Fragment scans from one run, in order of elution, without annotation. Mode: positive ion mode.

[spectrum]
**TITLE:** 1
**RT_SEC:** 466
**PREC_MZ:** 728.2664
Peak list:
339.2881 : 100
390.2762 : 52
587.5422 : 35
710.5753 : 9
462.3081 : 6
710.5224 : 5
462.2895 : 5

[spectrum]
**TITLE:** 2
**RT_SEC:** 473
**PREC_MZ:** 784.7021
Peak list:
766.6526 : 100
604.6008 : 60
264.2682 : 21
586.5911 : 21
622.6124 : 11

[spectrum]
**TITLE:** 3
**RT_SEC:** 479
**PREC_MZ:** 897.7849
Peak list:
839.6956 : 100
712.6317 : 63
792.6671 : 28
630.6170 : 18
184.0734 : 13
810.6906 : 10
207.9990 : 5
839.6190 : 5
810.6463 : 4
711.6165 : 4

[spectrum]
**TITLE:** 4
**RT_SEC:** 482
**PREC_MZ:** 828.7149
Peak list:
666.6374 : 100
648.6270 : 53
810.6765 : 6
184.0730 : 5
630.6150 : 5
793.6689 : 4

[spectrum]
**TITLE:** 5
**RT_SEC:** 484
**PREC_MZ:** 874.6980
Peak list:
816.6485 : 100
689.6431 : 66
184.0730 : 8

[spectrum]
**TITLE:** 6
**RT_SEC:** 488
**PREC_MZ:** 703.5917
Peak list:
184.0731 : 100
59.0635 : 86
339.2866 : 82
562.5212 : 72
340.2894 : 58
313.2729 : 38
390.2882 : 32
365.2622 : 30
364.2661 : 28
605.5309 : 24
420.2571 : 20
463.2960 : 16
314.2723 : 15
340.3152 : 13
314.2829 : 13
439.3038 : 13
364.2490 : 12
685.5123 : 10
605.5126 : 9
391.2693 : 7
339.3148 : 7
314.2493 : 6

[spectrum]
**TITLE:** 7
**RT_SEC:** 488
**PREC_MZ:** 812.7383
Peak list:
650.6424 : 100
632.6315 : 54
794.6778 : 12
284.2934 : 4

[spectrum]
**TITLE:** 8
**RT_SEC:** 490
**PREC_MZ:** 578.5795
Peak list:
578.5833 : 100
266.2842 : 22
560.5714 : 22
312.3270 : 6
284.2944 : 4
576.7326 : 1

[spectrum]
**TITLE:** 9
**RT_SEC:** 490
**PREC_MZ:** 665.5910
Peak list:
630.5500 : 100
665.5883 : 83
648.5645 : 27
339.2905 : 16
340.2886 : 15
368.3210 : 15
366.3095 : 14
337.2707 : 14
367.3213 : 13
338.2751 : 12
365.3036 : 11
647.6136 : 5
342.3106 : 4

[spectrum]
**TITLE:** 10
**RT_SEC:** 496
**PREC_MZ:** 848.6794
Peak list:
848.6747 : 100
813.6891 : 27
831.6973 : 21
790.6274 : 15
663.6151 : 10
651.6388 : 5
633.6235 : 4
649.6292 : 3
650.6342 : 2
662.6202 : 2
184.0728 : 2
632.6290 : 2
631.6240 : 1
812.6772 : 1
575.4975 : 1

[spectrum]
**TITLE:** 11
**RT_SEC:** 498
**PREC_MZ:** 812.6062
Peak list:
794.6835 : 100
632.6318 : 54
614.6222 : 20
650.6428 : 16
264.2684 : 16

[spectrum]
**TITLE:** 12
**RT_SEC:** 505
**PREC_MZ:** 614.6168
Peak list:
579.5327 : 100
614.6149 : 96
264.2682 : 48
341.3026 : 39
313.2734 : 31
597.5425 : 5

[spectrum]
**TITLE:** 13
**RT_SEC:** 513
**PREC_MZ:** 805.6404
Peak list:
805.6368 : 100
664.6206 : 49
662.6168 : 10
663.6184 : 10
184.0728 : 4
661.6053 : 2

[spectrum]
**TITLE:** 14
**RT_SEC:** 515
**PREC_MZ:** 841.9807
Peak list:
184.0734 : 100
679.6736 : 60
661.6677 : 33
678.6697 : 8
823.7100 : 6
782.6344 : 5

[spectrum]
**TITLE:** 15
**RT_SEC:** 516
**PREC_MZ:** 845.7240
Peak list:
184.0730 : 100
185.0757 : 38
842.9855 : 21
125.0002 : 7
581.4333 : 4

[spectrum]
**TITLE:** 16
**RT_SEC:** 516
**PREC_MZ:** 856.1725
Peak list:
844.6729 : 100
845.6796 : 82
856.1633 : 33
714.6434 : 29
184.0736 : 24
807.5817 : 7
683.5883 : 7
694.6685 : 7
808.5855 : 6
838.7339 : 4
838.6981 : 4

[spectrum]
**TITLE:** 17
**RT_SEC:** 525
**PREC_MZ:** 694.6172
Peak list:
575.5025 : 100
421.3307 : 86
397.3302 : 67
395.3171 : 10
589.5167 : 5
423.3456 : 5
263.2363 : 5
579.5317 : 5

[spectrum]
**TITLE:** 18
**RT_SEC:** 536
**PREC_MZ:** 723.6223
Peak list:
723.6219 : 100
663.4627 : 28
663.4380 : 18
705.6876 : 12
607.3759 : 11
625.5070 : 8
706.4930 : 8
608.5474 : 8
607.3940 : 8
551.3303 : 7
59.0627 : 7
705.7092 : 6
383.1254 : 3
664.4550 : 3
495.2571 : 3
663.4068 : 2
495.2767 : 2

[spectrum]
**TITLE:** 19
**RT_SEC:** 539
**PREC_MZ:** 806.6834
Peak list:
575.5005 : 100
184.0726 : 60
577.5116 : 49
549.4914 : 49
691.6491 : 22
633.5755 : 14
515.3967 : 11
491.4164 : 11
574.5013 : 10
573.4941 : 10
788.6349 : 10
415.3104 : 9
665.5923 : 9
313.2812 : 8
533.4023 : 7
491.4000 : 6
313.2716 : 6
125.0043 : 6

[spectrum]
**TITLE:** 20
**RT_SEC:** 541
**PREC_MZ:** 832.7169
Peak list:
691.6494 : 100
690.6459 : 15
689.6355 : 9
184.0720 : 5

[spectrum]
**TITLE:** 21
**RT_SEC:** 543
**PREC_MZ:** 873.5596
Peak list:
184.0725 : 100
185.0750 : 33
870.9279 : 22
124.9994 : 7
609.4628 : 5

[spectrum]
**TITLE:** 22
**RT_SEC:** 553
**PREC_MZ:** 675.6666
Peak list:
640.6256 : 100
360.3512 : 19
675.6628 : 12

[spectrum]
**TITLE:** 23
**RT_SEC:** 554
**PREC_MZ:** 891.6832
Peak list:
856.7437 : 100
891.6871 : 49
574.4855 : 23
576.4996 : 22
602.5181 : 21
874.7540 : 17
600.5037 : 17
575.5000 : 11
573.4842 : 10
601.5136 : 10
599.5001 : 6
838.7320 : 4
578.5201 : 4

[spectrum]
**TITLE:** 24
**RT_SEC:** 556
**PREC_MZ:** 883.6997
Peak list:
872.7062 : 100
184.0724 : 10
835.6166 : 9
711.6302 : 5
601.5068 : 4

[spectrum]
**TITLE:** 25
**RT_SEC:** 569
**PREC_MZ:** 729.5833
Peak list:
339.2880 : 100
340.2927 : 98
588.5452 : 68
390.2746 : 58
391.2780 : 54
463.2980 : 8
711.6027 : 8
711.5552 : 6
338.2750 : 6
462.2836 : 5
337.2716 : 4

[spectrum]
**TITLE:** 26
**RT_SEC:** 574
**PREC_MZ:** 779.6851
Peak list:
779.6810 : 100
744.6189 : 18
59.0626 : 5
762.6323 : 5
474.3346 : 2
221.0517 : 2
473.3230 : 2
481.4026 : 2
552.5004 : 1
606.5500 : 1
762.6827 : 1
578.5220 : 1
388.2876 : 1
777.1382 : 1
480.4042 : 1
389.3063 : 1
222.0461 : 1
761.6594 : 1
508.4441 : 1
462.2969 : 1
577.5227 : 1
576.5157 : 1

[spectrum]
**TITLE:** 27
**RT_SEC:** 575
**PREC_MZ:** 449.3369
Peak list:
449.3368 : 100
59.0630 : 49
305.2361 : 4

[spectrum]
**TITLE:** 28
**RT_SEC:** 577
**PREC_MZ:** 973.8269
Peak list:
886.7264 : 100
872.7089 : 84
184.0728 : 6
873.7243 : 4

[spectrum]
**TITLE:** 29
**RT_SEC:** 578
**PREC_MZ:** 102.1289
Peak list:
102.1279 : 100
60.0470 : 80
60.0837 : 29
58.0676 : 6
74.0977 : 5

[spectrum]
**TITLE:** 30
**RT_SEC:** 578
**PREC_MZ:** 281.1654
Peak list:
151.0283 : 100
150.0268 : 75
149.0229 : 56
281.1653 : 21
207.0919 : 16
206.0890 : 8

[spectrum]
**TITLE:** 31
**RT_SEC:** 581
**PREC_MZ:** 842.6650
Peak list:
545.4559 : 100
571.4711 : 92
825.6962 : 69
547.4713 : 69
599.5009 : 49
601.5188 : 29
573.4860 : 28
597.4879 : 27
575.4959 : 17
543.4372 : 13
807.6837 : 10
574.4905 : 9
184.0741 : 7
261.2204 : 7
569.4523 : 6
577.5097 : 5
576.5091 : 5
337.2764 : 4

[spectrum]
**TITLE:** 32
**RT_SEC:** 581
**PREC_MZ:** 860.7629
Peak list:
601.5178 : 100
603.5325 : 70
575.5001 : 61
549.4860 : 40
184.0726 : 33
675.6257 : 23
843.7058 : 22
88.1128 : 20
577.5209 : 10
561.4484 : 10
573.4900 : 8
587.4638 : 7
547.4681 : 6
185.0757 : 5
545.4648 : 5

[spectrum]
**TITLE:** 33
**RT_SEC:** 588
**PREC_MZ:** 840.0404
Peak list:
580.5283 : 100
579.5259 : 96
656.6218 : 29
184.0736 : 24
578.5273 : 21
578.5068 : 15
780.5969 : 14
762.5099 : 14
575.4802 : 14
88.1102 : 13
551.4747 : 12
580.4929 : 10
780.6569 : 9
549.4845 : 8
821.6723 : 8
821.7330 : 8
774.5433 : 8
550.4907 : 7
822.7439 : 6
780.5747 : 6
495.4359 : 6
595.4440 : 5

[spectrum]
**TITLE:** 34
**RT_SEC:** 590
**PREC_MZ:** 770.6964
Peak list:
770.6972 : 100
184.0727 : 14
580.5247 : 14
495.4278 : 12
496.4267 : 11
655.5616 : 10
497.4460 : 10
581.5284 : 9
470.4175 : 6
525.4545 : 6
498.4432 : 6
469.4179 : 5
524.4453 : 5
578.5247 : 5
496.4485 : 5
471.4257 : 5
553.4927 : 5
551.4929 : 5
579.5339 : 4
552.4799 : 4
629.5708 : 4
499.4525 : 3

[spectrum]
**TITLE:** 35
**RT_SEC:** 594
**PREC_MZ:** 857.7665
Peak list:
840.7146 : 100
560.4751 : 94
562.4891 : 82
598.4880 : 56
559.4712 : 53
586.4896 : 47
561.4848 : 45
600.5053 : 39
572.4731 : 39
574.4842 : 25
597.4837 : 25
585.4848 : 24
571.4673 : 21
599.5013 : 16
588.5059 : 15
822.7078 : 14
558.4578 : 12
602.5210 : 11
573.4841 : 11
584.4751 : 8
576.5029 : 7
557.4564 : 7

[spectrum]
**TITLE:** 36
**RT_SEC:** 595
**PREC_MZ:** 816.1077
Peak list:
184.0734 : 100

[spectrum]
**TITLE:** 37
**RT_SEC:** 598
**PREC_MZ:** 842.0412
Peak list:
184.0727 : 100
823.7083 : 51
575.5087 : 28
577.5132 : 18
687.6252 : 18
545.4670 : 18
599.5064 : 15
571.4675 : 12
823.7653 : 10
577.4916 : 8
569.4474 : 8
783.5765 : 8
661.6324 : 7
231.1790 : 6
573.4980 : 5
569.4357 : 5
547.4764 : 5
283.2232 : 5

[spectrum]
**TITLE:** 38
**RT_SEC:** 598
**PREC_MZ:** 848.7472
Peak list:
848.7479 : 100
550.4805 : 14
549.4756 : 12
576.4957 : 11
831.7186 : 11
575.4903 : 10
551.4856 : 9
577.5023 : 8
602.5084 : 8
603.5084 : 7
574.4794 : 7
548.4690 : 7
601.5099 : 4
552.4971 : 3
547.4634 : 2
573.4774 : 2
553.4978 : 2
813.7189 : 1
600.5073 : 1
604.5245 : 1
578.5095 : 1
605.5345 : 1

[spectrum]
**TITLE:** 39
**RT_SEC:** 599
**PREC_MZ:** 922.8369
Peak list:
600.5053 : 100
601.5078 : 99
905.7491 : 90
625.5087 : 63
624.5048 : 49
599.5005 : 38
623.4995 : 21
603.5242 : 13
602.5175 : 12
574.4878 : 10
627.5234 : 10
337.2729 : 10
575.4933 : 10
338.2762 : 9
887.7353 : 8
626.5206 : 8
651.5248 : 6
622.4899 : 6
287.2348 : 6
863.6465 : 6
288.2389 : 6
919.8208 : 6

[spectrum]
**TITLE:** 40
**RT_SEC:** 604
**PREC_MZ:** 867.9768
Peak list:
595.4645 : 100
523.4680 : 95
808.5857 : 87
88.1148 : 62
184.0709 : 48
594.5113 : 45
578.5129 : 36
89.1166 : 32
623.4979 : 28
851.7396 : 27
573.4981 : 27
684.6012 : 24
587.5245 : 23
599.5227 : 20
579.5392 : 20
577.5211 : 20
575.5117 : 18
521.4904 : 17
601.5109 : 14
599.4944 : 14
597.4883 : 14
585.4949 : 13

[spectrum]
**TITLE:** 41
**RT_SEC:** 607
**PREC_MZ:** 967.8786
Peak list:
88.1131 : 100
89.1155 : 9

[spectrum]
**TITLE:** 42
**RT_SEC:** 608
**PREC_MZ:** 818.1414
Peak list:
184.0740 : 100
547.4725 : 50
633.5890 : 39
551.4943 : 36
760.5686 : 34
185.0763 : 25
577.5394 : 24
545.4626 : 23
573.5005 : 18
575.5045 : 17
519.4386 : 12
521.4810 : 9
801.6883 : 9
800.7675 : 7
523.4708 : 6
521.4439 : 6
186.0827 : 6
730.5527 : 4
633.5499 : 4

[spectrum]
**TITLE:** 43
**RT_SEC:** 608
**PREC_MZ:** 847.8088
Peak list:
576.5029 : 100
575.4993 : 75
574.4884 : 74
550.4878 : 72
548.4731 : 69
549.4845 : 61
573.4849 : 57
547.4696 : 57
602.5200 : 56
830.7272 : 52
601.5167 : 37
603.5349 : 12
604.5350 : 10
263.2371 : 10
812.7192 : 9
845.0529 : 8
264.2408 : 5
237.2213 : 5
578.5170 : 5

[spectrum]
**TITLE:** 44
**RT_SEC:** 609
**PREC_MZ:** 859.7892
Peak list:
562.4901 : 100
842.7338 : 86
602.5213 : 72
586.4914 : 65
574.4888 : 65
564.5040 : 62
600.5041 : 56
561.4868 : 52
560.4711 : 50
576.5042 : 31
559.4700 : 30
588.5042 : 29
563.5036 : 29
601.5200 : 28
573.4879 : 27
585.4883 : 26
599.5007 : 22
184.0726 : 15
824.7159 : 14
575.4990 : 12
572.4773 : 12
587.5009 : 12

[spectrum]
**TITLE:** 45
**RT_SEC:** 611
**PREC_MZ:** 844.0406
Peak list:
184.0732 : 100
659.6024 : 19
599.5151 : 18
549.4859 : 18
573.5132 : 14
571.4609 : 14
185.0791 : 11
547.4940 : 11
577.5078 : 9
601.5151 : 7
826.6534 : 7

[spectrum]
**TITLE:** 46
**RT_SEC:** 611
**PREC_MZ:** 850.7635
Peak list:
850.7648 : 100
577.5031 : 20
576.4982 : 18
578.5101 : 15
551.4921 : 14
552.4954 : 12
575.4902 : 11
550.4791 : 9
579.5140 : 9
553.4973 : 8
833.7411 : 5
549.4760 : 5
604.5303 : 4
605.5305 : 4
574.4884 : 4
603.5288 : 3
548.4715 : 2
602.5256 : 1

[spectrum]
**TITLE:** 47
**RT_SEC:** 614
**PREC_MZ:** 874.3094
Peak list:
576.5024 : 100
600.5037 : 80
575.4987 : 66
574.4884 : 46
599.5007 : 40
856.7441 : 38
602.5193 : 37
601.5117 : 31
577.5087 : 30
573.4854 : 23
578.5189 : 19
857.7471 : 16
603.5242 : 8
838.7343 : 6
263.2361 : 5

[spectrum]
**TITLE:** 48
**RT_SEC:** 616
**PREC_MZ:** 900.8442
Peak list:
883.7623 : 100
601.5094 : 84
602.5193 : 83
603.5232 : 79
600.5045 : 74
599.5012 : 41
604.5373 : 29
605.5377 : 29
865.7540 : 17
897.9161 : 7
263.2363 : 7
882.7615 : 7
339.2882 : 6
627.5263 : 5
576.5059 : 5
264.2404 : 5
577.5103 : 5
340.2929 : 4
265.2509 : 4

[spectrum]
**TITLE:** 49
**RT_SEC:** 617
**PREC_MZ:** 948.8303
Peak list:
601.5186 : 100
603.5337 : 93
649.5189 : 66
931.7753 : 47
651.5338 : 29
627.5350 : 21
575.5009 : 11
339.2888 : 9
675.5304 : 7
313.2532 : 6
625.5173 : 6
311.2372 : 6
945.7739 : 4

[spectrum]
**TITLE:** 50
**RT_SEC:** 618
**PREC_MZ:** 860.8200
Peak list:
563.5010 : 100
587.5009 : 93
575.5008 : 89
561.4855 : 77
601.5167 : 64
589.5161 : 43
843.7392 : 30
573.4859 : 29
577.5166 : 15
603.5320 : 9
263.2367 : 7
825.7295 : 5
858.0162 : 4

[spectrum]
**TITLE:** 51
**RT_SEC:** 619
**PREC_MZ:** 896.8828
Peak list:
551.5005 : 100
623.5014 : 56
879.7379 : 22
599.4999 : 14
311.2368 : 9
575.5004 : 7
313.2718 : 5
597.4816 : 5
293.2245 : 5

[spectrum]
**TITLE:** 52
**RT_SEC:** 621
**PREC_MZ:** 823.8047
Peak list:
550.4898 : 100
549.4871 : 70
578.5218 : 58
552.5061 : 55
524.4751 : 47
551.5021 : 33
523.4715 : 31
577.5191 : 31
806.7283 : 5

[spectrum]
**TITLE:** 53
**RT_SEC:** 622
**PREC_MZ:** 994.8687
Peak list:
994.8776 : 100
88.1130 : 16
603.5257 : 2
575.5061 : 1

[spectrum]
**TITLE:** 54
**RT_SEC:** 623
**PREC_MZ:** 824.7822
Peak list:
551.4939 : 100
550.4918 : 78
553.5111 : 31
579.5270 : 29
552.5058 : 28
549.4886 : 22
525.4733 : 19
524.4774 : 19
578.5253 : 18
523.4708 : 8

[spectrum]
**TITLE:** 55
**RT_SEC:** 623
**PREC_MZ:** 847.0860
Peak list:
575.4993 : 100
573.4796 : 68
549.4816 : 38
547.4690 : 30
661.6143 : 22
601.5170 : 20
551.5054 : 18
184.0722 : 13
549.5079 : 13
829.7318 : 7
603.5427 : 6
577.5306 : 6
263.2440 : 5
829.7640 : 5
662.6326 : 4

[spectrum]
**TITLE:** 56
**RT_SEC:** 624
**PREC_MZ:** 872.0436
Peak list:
184.0734 : 100
573.4879 : 28
599.5043 : 26
575.5079 : 21
687.6487 : 14
601.5271 : 12
855.7456 : 10
601.5099 : 10
575.4857 : 10
574.4897 : 8
577.5112 : 7
576.4970 : 7
869.9404 : 5
551.5047 : 5
185.0750 : 5
261.2243 : 4

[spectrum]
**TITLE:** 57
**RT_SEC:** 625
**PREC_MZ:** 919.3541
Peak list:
919.3550 : 100
614.8940 : 63
613.8899 : 34
615.8970 : 3

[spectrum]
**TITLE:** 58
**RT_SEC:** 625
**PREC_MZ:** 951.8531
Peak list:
934.7914 : 100
652.5362 : 93
604.5383 : 56
651.5299 : 48
603.5298 : 38
630.5526 : 30
654.5533 : 27
602.5228 : 21
629.5482 : 16
601.5180 : 13
653.5490 : 12
650.5220 : 11
678.5513 : 8
916.7870 : 7
578.5189 : 7
626.5218 : 6
313.2509 : 6
339.2892 : 6
948.7816 : 5
576.4998 : 4
314.2553 : 4

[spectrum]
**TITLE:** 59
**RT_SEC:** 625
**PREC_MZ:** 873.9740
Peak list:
575.5017 : 100
601.5175 : 99
577.5175 : 84
857.7559 : 16
184.0736 : 15
603.5320 : 12
576.5046 : 9
600.5052 : 5
573.4837 : 5
856.7415 : 4

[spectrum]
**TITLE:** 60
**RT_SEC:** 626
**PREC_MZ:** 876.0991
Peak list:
602.5200 : 100
576.5038 : 93
578.5189 : 84
575.5004 : 69
601.5159 : 64
577.5154 : 61
858.7596 : 44
604.5339 : 29
603.5349 : 15
574.4902 : 8
263.2372 : 8
840.7509 : 8
872.9952 : 6
573.4879 : 4
313.2745 : 4

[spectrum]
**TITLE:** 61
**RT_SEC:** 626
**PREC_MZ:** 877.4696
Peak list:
577.5101 : 100
603.5245 : 91
578.5173 : 84
579.5245 : 71
576.5057 : 66
602.5218 : 59
604.5297 : 45
580.5263 : 28
575.5005 : 21
601.5151 : 16
860.7621 : 15
859.7598 : 13
605.5385 : 9

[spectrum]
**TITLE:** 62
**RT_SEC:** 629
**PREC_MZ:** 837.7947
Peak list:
564.5063 : 100
563.5030 : 49
578.5215 : 45
538.4899 : 37
552.5056 : 26
537.4850 : 22
577.5170 : 20
550.4904 : 15
551.5015 : 13
566.5203 : 11
549.4862 : 8
592.5370 : 7
565.5195 : 5

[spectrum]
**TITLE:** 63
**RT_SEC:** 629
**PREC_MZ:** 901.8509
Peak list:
602.5186 : 100
884.7737 : 85
604.5342 : 81
601.5150 : 81
603.5312 : 63
600.5042 : 45
599.5006 : 34
628.5366 : 22
606.5482 : 21
866.7652 : 18
578.5208 : 16
605.5521 : 12
627.5333 : 10
577.5173 : 9
263.2369 : 9
898.9262 : 9
576.5052 : 8
339.2892 : 8
265.2525 : 7
340.2928 : 5
575.5021 : 4

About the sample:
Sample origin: Mus musculus
Treatment: high-fat diet
Time: 16 weeks of age
Material: sciatic nerve
Strain: C57BL/6
Study: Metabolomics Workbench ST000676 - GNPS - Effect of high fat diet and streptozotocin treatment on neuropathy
